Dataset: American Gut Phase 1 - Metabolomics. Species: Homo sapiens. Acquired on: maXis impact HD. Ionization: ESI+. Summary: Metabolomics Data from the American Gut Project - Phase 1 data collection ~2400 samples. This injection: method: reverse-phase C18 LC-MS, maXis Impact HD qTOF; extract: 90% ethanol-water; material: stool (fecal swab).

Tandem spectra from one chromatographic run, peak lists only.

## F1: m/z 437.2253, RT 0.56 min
(135.0278, 60)
(152.0568, 835)
(153.0600, 53)
(195.1123, 684)
(196.1139, 63)
(212.1395, 996)
(213.1449, 180)
(226.0934, 999)
(227.0909, 55)

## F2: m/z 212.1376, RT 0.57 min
(125.0700, 55)
(167.1172, 117)
(195.1124, 999)
(196.1163, 74)
(212.1392, 763)

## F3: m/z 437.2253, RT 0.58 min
(152.0569, 776)
(153.0572, 74)
(195.1126, 769)
(196.1161, 162)
(212.1392, 952)
(213.1420, 163)
(226.0940, 999)
(227.0926, 95)

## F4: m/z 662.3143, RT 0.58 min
(152.0567, 999)
(195.1108, 311)
(196.1156, 139)
(212.1405, 590)
(226.0386, 98)
(226.0930, 618)
(227.0970, 95)
(296.0201, 93)
(323.0196, 77)
(324.0424, 103)
(349.1113, 157)
(437.2264, 397)
(439.1585, 98)
(451.1635, 88)
(571.0589, 88)
(591.1399, 82)
(622.0391, 88)
(623.1777, 85)

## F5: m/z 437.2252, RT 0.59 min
(135.0290, 61)
(152.0565, 765)
(167.1161, 64)
(195.1138, 555)
(196.1174, 84)
(212.1395, 999)
(213.1389, 97)
(226.0933, 757)
(227.0984, 68)

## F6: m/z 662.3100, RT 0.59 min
(152.0332, 69)
(152.0568, 999)
(154.0788, 82)
(195.1149, 403)
(212.1387, 449)
(213.1424, 65)
(226.0938, 890)
(227.0981, 189)
(272.0454, 71)
(336.0970, 67)
(349.1132, 107)
(437.2327, 382)
(438.2171, 122)
(450.1316, 67)
(479.2041, 59)
(480.1092, 59)
(494.1984, 63)
(520.6072, 59)

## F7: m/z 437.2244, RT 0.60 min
(152.0561, 633)
(153.0578, 99)
(167.1172, 124)
(195.1126, 751)
(196.1183, 73)
(212.1386, 999)
(213.1412, 98)
(226.0924, 933)
(227.0925, 43)

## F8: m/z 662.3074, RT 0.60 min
(152.0559, 691)
(163.0632, 110)
(164.0587, 85)
(195.1127, 481)
(196.9845, 94)
(212.1410, 716)
(213.1420, 225)
(226.0939, 999)
(227.1005, 88)
(240.0762, 82)
(248.0784, 241)
(270.0700, 94)
(437.2287, 493)
(438.2272, 122)
(451.1820, 183)
(480.0797, 113)
(488.9991, 88)
(510.9950, 88)

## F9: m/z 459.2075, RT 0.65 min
(132.1005, 84)
(173.0090, 40)
(174.0323, 81)
(195.1122, 152)
(196.1166, 54)
(212.1369, 143)
(213.1406, 88)
(218.0634, 49)
(226.0979, 52)
(245.0937, 42)
(248.0751, 999)
(249.0848, 130)

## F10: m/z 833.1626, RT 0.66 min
(195.1130, 671)
(196.1165, 48)
(212.1387, 999)
(213.1404, 113)

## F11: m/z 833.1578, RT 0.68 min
(195.1128, 618)
(196.1169, 72)
(212.1388, 999)
(213.1421, 101)

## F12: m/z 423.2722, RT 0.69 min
(167.1086, 43)
(195.1129, 809)
(196.1175, 125)
(212.1399, 999)
(213.1426, 67)

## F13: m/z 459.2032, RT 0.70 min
(86.0951, 68)
(174.0402, 110)
(195.1119, 256)
(207.0525, 69)
(212.1388, 204)
(248.0754, 999)
(248.1627, 52)
(249.0814, 62)

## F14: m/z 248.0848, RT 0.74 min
(84.0804, 474)
(133.0163, 373)
(152.0535, 406)
(160.0071, 525)
(174.0338, 999)
(183.1156, 406)
(186.0393, 457)
(203.0279, 322)
(205.1400, 288)
(229.1208, 728)
(232.0775, 288)

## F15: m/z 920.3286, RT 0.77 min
(226.0974, 163)
(248.0757, 999)
(249.0771, 125)
(249.9253, 41)
(341.0457, 46)
(433.1080, 86)
(473.1649, 286)
(474.1552, 189)
(480.0794, 44)
(539.1893, 41)
(545.9646, 41)
(582.6964, 95)
(583.2144, 43)
(635.9960, 43)
(664.0107, 47)
(681.7024, 41)
(714.1857, 60)

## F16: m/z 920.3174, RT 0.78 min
(152.0552, 65)
(226.0935, 154)
(248.0750, 999)
(249.0890, 49)
(415.0918, 58)
(473.1606, 352)
(582.6956, 68)
(583.1958, 96)

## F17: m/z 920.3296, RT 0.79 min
(152.0551, 95)
(174.0359, 78)
(226.0960, 85)
(248.0746, 999)
(249.0796, 73)
(358.1035, 71)
(433.1001, 50)
(470.6684, 50)
(473.0614, 42)
(473.1621, 512)
(474.1677, 44)
(582.6901, 62)
(582.7430, 61)
(583.2060, 130)

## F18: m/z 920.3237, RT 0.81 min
(152.0551, 145)
(226.0913, 324)
(248.0750, 999)
(249.0803, 89)
(358.1103, 42)
(473.1629, 527)
(474.1747, 42)
(507.1294, 49)
(582.6948, 112)
(583.2010, 47)

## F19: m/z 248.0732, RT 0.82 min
(101.0234, 62)
(111.0925, 58)
(129.0960, 46)
(174.0384, 328)
(175.0593, 52)
(176.0618, 50)
(191.9894, 66)
(204.1615, 42)
(230.1266, 34)
(232.0333, 64)
(248.0753, 999)

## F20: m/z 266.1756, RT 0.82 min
(95.0865, 42)
(122.0734, 63)
(137.0472, 93)
(137.0809, 45)
(149.1100, 35)
(152.0551, 164)
(168.0661, 40)
(180.0349, 47)
(192.9795, 42)
(209.0015, 33)
(209.1421, 52)
(211.0737, 31)
(218.9940, 65)
(237.1349, 42)
(240.1055, 42)
(241.9919, 31)
(266.1729, 999)

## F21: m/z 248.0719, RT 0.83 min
(84.0783, 53)
(100.0715, 69)
(109.1013, 84)
(129.9674, 43)
(130.1072, 88)
(138.0535, 50)
(157.0111, 96)
(174.0343, 81)
(194.9131, 41)
(201.1171, 62)
(218.9983, 43)
(232.0226, 122)
(232.0804, 57)
(246.1076, 48)
(248.0757, 999)

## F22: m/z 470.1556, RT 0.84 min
(152.0561, 68)
(180.0362, 54)
(186.0339, 123)
(196.0756, 66)
(208.0143, 58)
(226.0960, 66)
(231.0219, 52)
(231.7901, 60)
(243.0847, 52)
(245.1018, 77)
(246.9996, 48)
(248.0750, 999)
(249.0698, 93)
(250.8941, 48)
(371.0597, 60)
(371.1972, 62)
(386.0365, 58)
(418.9338, 52)

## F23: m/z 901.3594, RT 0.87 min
(83.8872, 86)
(152.0566, 785)
(226.0935, 999)
(227.0938, 185)
(240.0763, 72)
(242.0008, 67)
(248.0797, 86)
(340.0216, 80)
(451.1780, 461)
(452.1737, 115)
(458.5060, 78)
(548.0667, 91)
(695.7307, 75)
(701.7134, 88)
(722.9944, 62)
(765.1116, 70)
(809.1476, 75)
(894.2465, 72)

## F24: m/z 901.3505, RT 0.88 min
(152.0558, 473)
(206.0580, 80)
(226.0931, 999)
(227.0939, 189)
(248.0807, 87)
(255.1177, 82)
(280.0710, 75)
(381.0211, 97)
(406.0321, 65)
(406.1453, 75)
(450.6616, 62)
(451.1780, 867)
(452.1896, 217)
(473.1516, 85)
(489.5005, 65)
(521.9999, 80)
(758.1750, 75)
(765.6223, 65)

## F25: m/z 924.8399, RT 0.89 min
(152.0580, 68)
(174.0363, 49)
(226.0922, 55)
(248.0750, 999)
(249.0769, 134)
(358.1114, 85)
(473.1614, 678)
(474.1650, 106)
(582.6977, 67)
(583.2013, 48)

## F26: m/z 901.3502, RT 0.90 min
(79.8900, 47)
(152.0552, 551)
(153.0676, 45)
(226.0931, 999)
(227.0937, 122)
(248.0696, 92)
(360.9046, 42)
(412.1876, 42)
(450.7192, 45)
(451.1792, 653)
(452.1255, 50)
(452.1845, 331)
(467.0658, 48)
(568.5172, 45)
(571.7921, 44)
(583.7261, 62)
(695.2497, 48)

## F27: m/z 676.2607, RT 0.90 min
(135.0316, 44)
(152.0565, 731)
(153.0603, 107)
(180.9579, 42)
(190.0004, 46)
(197.0518, 61)
(226.0925, 999)
(227.0968, 213)
(227.1488, 55)
(228.0954, 57)
(248.0978, 73)
(358.1118, 59)
(359.0601, 68)
(437.8693, 44)
(451.1776, 110)
(470.6523, 62)
(505.1279, 44)
(548.6069, 59)

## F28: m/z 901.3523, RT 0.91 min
(152.0551, 308)
(226.0932, 999)
(227.0943, 108)
(451.1794, 501)
(452.1826, 119)
(473.1669, 42)

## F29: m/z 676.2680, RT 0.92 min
(135.0291, 81)
(152.0556, 753)
(153.0563, 122)
(226.0935, 999)
(227.0973, 132)
(228.0960, 49)
(248.0758, 51)
(274.9246, 44)
(283.0170, 44)
(369.0309, 42)
(439.0641, 54)
(470.1604, 46)
(505.1256, 44)

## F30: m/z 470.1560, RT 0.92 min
(152.0561, 376)
(164.0588, 46)
(189.0341, 58)
(226.0284, 85)
(226.0974, 59)
(248.0743, 999)
(433.0959, 66)

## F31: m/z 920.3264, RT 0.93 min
(152.0582, 138)
(226.0939, 128)
(248.0757, 999)
(249.0792, 89)
(358.1133, 118)
(359.0621, 59)
(415.0904, 42)
(470.1582, 50)
(473.1617, 631)
(474.1667, 88)
(507.1390, 57)
(582.6976, 437)
(583.1981, 202)
(583.6967, 100)
(584.1956, 61)
(584.6909, 53)
(695.2367, 45)
(695.7451, 53)

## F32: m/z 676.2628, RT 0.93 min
(152.0552, 697)
(226.0934, 999)
(227.0972, 152)
(451.1849, 46)

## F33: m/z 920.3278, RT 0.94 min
(152.0562, 204)
(174.0377, 48)
(226.0936, 167)
(248.0751, 999)
(249.0771, 92)
(341.0482, 81)
(358.1107, 186)
(415.0913, 82)
(433.0984, 86)
(473.1607, 445)
(474.1632, 70)
(507.1297, 44)
(582.6960, 411)
(583.1981, 189)
(583.7011, 47)
(695.2386, 66)
(696.2427, 47)

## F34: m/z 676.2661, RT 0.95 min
(135.0303, 56)
(140.9988, 51)
(152.0554, 946)
(153.0612, 183)
(155.1571, 58)
(209.1236, 42)
(217.1186, 47)
(226.0930, 999)
(227.1000, 123)
(237.9646, 51)
(248.0794, 221)
(271.9921, 56)
(451.1791, 209)
(452.1891, 84)
(454.2120, 75)
(466.1250, 63)
(511.1201, 46)
(673.9517, 49)

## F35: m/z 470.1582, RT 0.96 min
(152.0571, 248)
(226.0912, 48)
(248.0754, 999)
(249.0742, 47)
(342.0377, 55)
(358.1099, 81)
(371.9457, 43)
(433.1025, 55)

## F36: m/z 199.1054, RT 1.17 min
(84.9573, 80)
(100.0751, 999)
(101.0766, 62)
(109.1031, 110)
(110.0597, 146)
(128.0664, 86)
(135.9442, 110)
(146.9587, 80)
(151.9792, 59)
(152.0517, 71)
(154.1146, 77)
(158.0297, 68)
(158.9605, 80)
(161.0141, 51)
(170.9664, 68)
(172.0044, 51)
(183.1483, 68)
(199.1061, 223)

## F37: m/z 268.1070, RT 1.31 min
(95.0823, 68)
(131.0507, 49)
(135.0292, 64)
(152.0560, 999)
(153.0579, 121)
(166.0810, 150)
(208.1328, 80)
(213.0168, 76)
(215.9158, 74)
(236.1062, 70)
(253.8874, 49)

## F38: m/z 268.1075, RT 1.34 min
(120.0802, 44)
(121.0839, 56)
(135.0328, 145)
(149.0114, 41)
(152.0288, 78)
(152.0560, 999)
(153.0624, 107)
(175.0470, 41)
(192.0563, 46)
(198.9346, 74)
(222.9863, 44)

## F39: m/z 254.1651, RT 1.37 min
(97.8782, 44)
(98.0656, 51)
(110.0735, 44)
(137.0418, 225)
(138.0625, 52)
(164.0704, 48)
(167.1155, 233)
(174.1324, 47)
(191.9975, 48)
(195.1121, 435)
(221.1148, 47)
(237.1332, 63)
(238.1176, 999)
(239.1192, 54)
(254.1618, 839)

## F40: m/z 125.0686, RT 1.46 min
(84.9368, 41)
(84.9585, 999)
(102.9670, 74)
(107.0571, 45)
(125.0711, 839)

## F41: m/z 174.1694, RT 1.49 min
(86.0948, 999)
(103.1196, 200)
(116.0704, 192)
(128.0640, 123)
(147.9865, 184)
(149.9714, 253)
(153.9570, 131)
(156.1408, 983)
(157.1441, 246)
(174.1682, 630)

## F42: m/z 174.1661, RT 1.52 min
(84.9598, 220)
(86.0963, 999)
(87.0425, 123)
(87.0991, 97)
(100.0741, 237)
(100.9878, 97)
(106.9912, 173)
(125.9825, 93)
(139.0768, 127)
(150.0161, 131)
(156.1366, 533)
(157.1316, 93)
(174.1678, 660)

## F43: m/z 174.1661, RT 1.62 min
(86.0951, 999)
(87.1039, 115)
(100.0741, 95)
(103.1015, 74)
(103.1246, 64)
(156.1371, 867)
(157.1408, 61)
(174.1680, 810)

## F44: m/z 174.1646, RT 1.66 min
(86.0959, 534)
(87.0923, 99)
(100.0710, 292)
(103.1236, 130)
(131.9297, 90)
(156.0391, 65)
(156.1375, 999)

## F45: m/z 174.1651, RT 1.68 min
(86.0952, 522)
(100.0723, 155)
(119.0622, 79)
(125.9659, 83)
(131.1206, 116)
(131.9344, 99)
(132.9014, 83)
(148.0197, 99)
(155.0733, 93)
(156.1379, 999)
(156.9678, 112)
(157.1378, 83)

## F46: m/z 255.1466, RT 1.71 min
(85.0983, 67)
(98.0552, 54)
(117.0878, 54)
(125.0689, 65)
(136.0243, 60)
(138.0515, 45)
(167.1184, 45)
(194.1232, 92)
(195.0705, 51)
(195.1163, 215)
(210.1204, 58)
(214.0184, 65)
(231.9278, 60)
(237.1923, 56)
(238.1183, 999)
(239.0433, 63)
(239.1174, 248)
(239.1494, 47)

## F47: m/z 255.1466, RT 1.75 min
(125.0681, 42)
(168.1143, 73)
(195.1109, 149)
(196.1160, 103)
(232.0248, 68)
(238.1197, 999)
(239.1188, 118)
(239.1446, 97)
(240.1456, 42)
(255.1435, 71)

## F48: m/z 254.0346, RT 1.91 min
(151.0526, 40)
(167.1158, 156)
(195.1138, 175)
(220.1055, 49)
(226.0406, 45)
(237.1363, 49)
(238.1186, 999)
(239.1251, 42)

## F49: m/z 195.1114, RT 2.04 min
(86.0938, 125)
(89.0594, 103)
(125.0700, 144)
(129.0653, 84)
(133.0846, 69)
(135.0431, 209)
(137.0747, 103)
(137.1071, 69)
(182.2086, 147)
(195.1137, 999)

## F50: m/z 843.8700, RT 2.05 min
(239.0780, 51)
(300.0271, 45)
(321.1039, 65)
(355.8349, 50)
(382.0826, 47)
(411.8283, 59)
(431.0718, 42)
(445.5300, 42)
(528.8692, 109)
(572.0198, 50)
(584.1544, 50)
(602.9065, 89)
(603.9135, 45)
(652.9531, 42)
(840.8755, 48)
(841.3611, 106)
(841.8654, 45)
(843.8701, 999)

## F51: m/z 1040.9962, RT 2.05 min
(184.0994, 106)
(194.0744, 106)
(220.1159, 999)
(238.1177, 170)
(255.1515, 132)
(418.4576, 116)
(451.8523, 109)
(500.8676, 112)
(528.9131, 148)
(542.8799, 129)
(591.9681, 112)
(602.9200, 215)
(803.8710, 414)
(803.9114, 231)
(821.8906, 575)
(822.9009, 112)
(840.8687, 145)
(841.8707, 170)

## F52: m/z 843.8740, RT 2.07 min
(176.0313, 38)
(231.0688, 44)
(243.0064, 46)
(268.9020, 40)
(301.9178, 63)
(316.9521, 42)
(370.9286, 39)
(385.0324, 47)
(441.9086, 42)
(515.1442, 39)
(528.8738, 195)
(544.8369, 42)
(602.9060, 52)
(693.9747, 81)
(785.4138, 39)
(840.8685, 201)
(841.3757, 89)
(843.8663, 999)

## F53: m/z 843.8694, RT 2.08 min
(222.1073, 41)
(357.9470, 41)
(400.9515, 44)
(449.0265, 51)
(467.3943, 51)
(528.8781, 124)
(542.8946, 56)
(602.9149, 135)
(628.7903, 45)
(689.9182, 67)
(694.9778, 44)
(723.8137, 44)
(803.8793, 92)
(822.8784, 68)
(840.8746, 216)
(841.3654, 227)
(841.4161, 51)
(843.8728, 999)

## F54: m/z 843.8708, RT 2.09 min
(187.0589, 38)
(222.1178, 49)
(256.9368, 39)
(261.0982, 40)
(310.9250, 38)
(375.9896, 62)
(399.0599, 40)
(425.8035, 44)
(504.8702, 42)
(516.8658, 61)
(528.8689, 129)
(529.8716, 44)
(602.9084, 161)
(640.7344, 43)
(822.8953, 45)
(840.8549, 210)
(841.3662, 92)
(843.8697, 999)

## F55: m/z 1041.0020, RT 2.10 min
(202.1107, 88)
(220.1178, 999)
(221.1174, 103)
(362.9823, 46)
(374.9789, 66)
(449.0122, 71)
(500.8781, 46)
(526.0507, 66)
(528.8694, 78)
(575.9133, 90)
(602.9119, 115)
(626.7697, 119)
(761.8629, 43)
(779.8778, 58)
(803.8794, 160)
(804.8792, 93)
(821.8804, 381)
(822.8920, 168)

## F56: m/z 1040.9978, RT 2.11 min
(202.1050, 57)
(215.1408, 44)
(220.1176, 999)
(221.1211, 126)
(222.1286, 45)
(357.9597, 44)
(374.9858, 41)
(449.0126, 75)
(560.9029, 66)
(602.9076, 113)
(639.7715, 60)
(652.9643, 65)
(730.8196, 85)
(803.8765, 245)
(821.8945, 307)
(822.8826, 59)

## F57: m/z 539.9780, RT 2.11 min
(202.1104, 178)
(210.0414, 123)
(217.1212, 126)
(220.1171, 112)
(236.0817, 145)
(255.1354, 85)
(258.0641, 96)
(273.9378, 77)
(275.9518, 82)
(276.0749, 222)
(283.0529, 99)
(319.1370, 104)
(321.1081, 82)
(415.4149, 85)
(449.0118, 107)
(530.9807, 115)
(531.4828, 172)
(539.9786, 999)

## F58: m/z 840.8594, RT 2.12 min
(301.9326, 115)
(374.9868, 266)
(411.8457, 137)
(449.0173, 174)
(528.8730, 299)
(542.8965, 150)
(558.8494, 115)
(560.8955, 244)
(575.9361, 205)
(576.8687, 129)
(602.9145, 606)
(603.9266, 141)
(639.7532, 113)
(803.8761, 600)
(804.8770, 194)
(821.8888, 919)
(822.8916, 297)
(840.8581, 999)

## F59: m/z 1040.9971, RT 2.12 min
(202.1091, 61)
(220.1174, 999)
(221.1207, 235)
(374.9840, 118)
(431.0122, 97)
(449.0152, 87)
(450.0232, 69)
(500.8872, 95)
(560.9048, 87)
(602.9111, 151)
(652.9680, 60)
(730.8185, 121)
(779.8741, 59)
(803.8768, 308)
(821.8890, 694)
(822.8887, 186)
(840.8621, 99)
(841.3731, 62)

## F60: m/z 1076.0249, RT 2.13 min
(195.1136, 399)
(238.1188, 999)
(239.1199, 137)
(255.1434, 791)
(256.1483, 96)
(374.9850, 41)
(841.3718, 46)
(967.9370, 52)

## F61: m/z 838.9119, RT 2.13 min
(278.9397, 131)
(301.9359, 108)
(321.1090, 148)
(374.9869, 281)
(449.0220, 166)
(484.8125, 145)
(528.8757, 368)
(542.8762, 117)
(548.0610, 108)
(558.8513, 106)
(602.9120, 478)
(803.8066, 110)
(803.8705, 350)
(817.8638, 157)
(818.8683, 129)
(821.8929, 999)
(822.8851, 267)
(835.8840, 164)

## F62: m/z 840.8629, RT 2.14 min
(321.1058, 74)
(374.9769, 102)
(411.8401, 56)
(500.8783, 142)
(502.8085, 54)
(528.8711, 279)
(542.8931, 57)
(560.9005, 100)
(576.8608, 89)
(602.9078, 344)
(626.7816, 79)
(656.7836, 59)
(693.9754, 88)
(803.8776, 402)
(804.8876, 79)
(821.8832, 661)
(822.8902, 202)
(840.8633, 999)

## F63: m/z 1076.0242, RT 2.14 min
(195.1126, 271)
(238.1180, 999)
(239.1224, 108)
(255.1449, 691)
(256.1477, 81)
(821.8802, 50)

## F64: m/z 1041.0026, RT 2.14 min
(202.1046, 150)
(220.0800, 92)
(220.1165, 999)
(221.1160, 76)
(316.0935, 88)
(431.0190, 81)
(435.0061, 74)
(449.0204, 96)
(500.8835, 79)
(540.0054, 85)
(602.9109, 99)
(626.7844, 99)
(652.9761, 151)
(730.8270, 99)
(803.8734, 206)
(821.8815, 402)
(822.8953, 142)
(843.8703, 168)

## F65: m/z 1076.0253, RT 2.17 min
(195.1128, 146)
(196.1136, 41)
(238.1192, 999)
(239.1210, 109)
(255.1452, 777)
(256.1489, 63)
(803.8741, 49)

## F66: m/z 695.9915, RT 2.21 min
(249.0841, 426)
(323.1218, 246)
(374.9847, 511)
(375.9879, 205)
(383.1501, 160)
(402.9813, 150)
(403.9821, 137)
(416.9908, 312)
(435.0046, 267)
(466.0477, 165)
(477.0237, 126)
(500.8764, 278)
(530.8915, 270)
(604.9221, 137)
(653.9763, 199)
(677.9791, 894)
(678.9932, 154)
(695.9922, 999)

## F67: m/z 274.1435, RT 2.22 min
(117.0737, 32)
(122.0664, 34)
(130.0827, 75)
(151.1217, 32)
(153.0686, 35)
(161.0596, 32)
(165.0685, 59)
(176.0800, 35)
(187.0763, 64)
(206.0399, 34)
(209.0942, 31)
(211.0787, 46)
(221.1451, 39)
(231.0987, 47)
(239.1055, 45)
(246.1228, 32)
(256.1639, 38)
(274.1453, 999)

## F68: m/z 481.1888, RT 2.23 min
(136.0750, 46)
(143.0709, 50)
(145.0812, 36)
(168.0955, 42)
(196.0624, 39)
(207.0813, 40)
(213.0678, 31)
(249.0758, 57)
(249.9549, 32)
(262.0782, 31)
(319.1353, 44)
(325.1477, 34)
(329.1160, 30)
(385.8976, 37)
(428.7965, 43)
(463.1167, 37)
(479.2755, 34)
(481.1893, 999)

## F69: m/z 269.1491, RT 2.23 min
(111.0893, 114)
(136.0597, 84)
(157.0947, 79)
(160.0375, 84)
(166.0882, 95)
(167.1226, 84)
(185.0228, 87)
(192.1081, 111)
(193.0311, 100)
(194.1257, 119)
(195.1127, 402)
(217.0339, 84)
(222.1643, 90)
(237.0566, 87)
(237.1343, 84)
(251.1150, 125)
(252.1122, 92)
(269.1484, 999)

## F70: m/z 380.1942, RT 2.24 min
(83.0636, 62)
(107.9883, 74)
(142.0468, 64)
(167.1167, 87)
(187.1763, 60)
(195.1127, 589)
(214.1123, 68)
(221.0996, 85)
(230.0987, 99)
(238.1138, 269)
(262.1017, 66)
(303.1192, 62)
(311.0662, 66)
(355.1987, 74)
(360.1455, 70)
(362.1212, 99)
(362.1833, 120)
(380.1963, 999)

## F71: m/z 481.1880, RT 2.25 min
(110.0701, 42)
(143.0815, 37)
(168.0991, 42)
(183.0699, 35)
(186.1092, 30)
(202.0688, 38)
(205.0679, 73)
(217.1105, 37)
(239.1378, 34)
(300.1485, 35)
(301.1274, 141)
(310.1031, 31)
(333.1446, 34)
(399.1640, 31)
(437.9070, 32)
(463.1813, 59)
(479.2193, 41)
(481.1873, 999)

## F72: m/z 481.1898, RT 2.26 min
(143.0801, 25)
(147.0395, 27)
(167.0253, 26)
(173.1307, 27)
(186.0962, 30)
(187.0820, 25)
(187.1151, 28)
(223.1064, 30)
(297.1832, 32)
(299.2519, 29)
(301.1265, 62)
(362.1724, 40)
(363.7684, 28)
(420.2227, 28)
(421.1629, 27)
(447.8095, 36)
(463.1890, 37)
(481.1913, 999)

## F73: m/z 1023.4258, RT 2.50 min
(97.0266, 138)
(113.0610, 81)
(143.0702, 999)
(144.0740, 132)
(145.0484, 154)
(155.0681, 104)
(173.0816, 112)
(185.0784, 184)
(203.0900, 507)
(204.0941, 138)
(221.1012, 833)
(222.1025, 101)
(279.1422, 248)
(383.1505, 350)
(441.1936, 299)
(545.2092, 125)
(603.2441, 152)
(823.3522, 81)

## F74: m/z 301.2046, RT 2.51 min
(89.0592, 278)
(133.0852, 274)
(177.1114, 130)
(283.1750, 999)
(284.1785, 130)
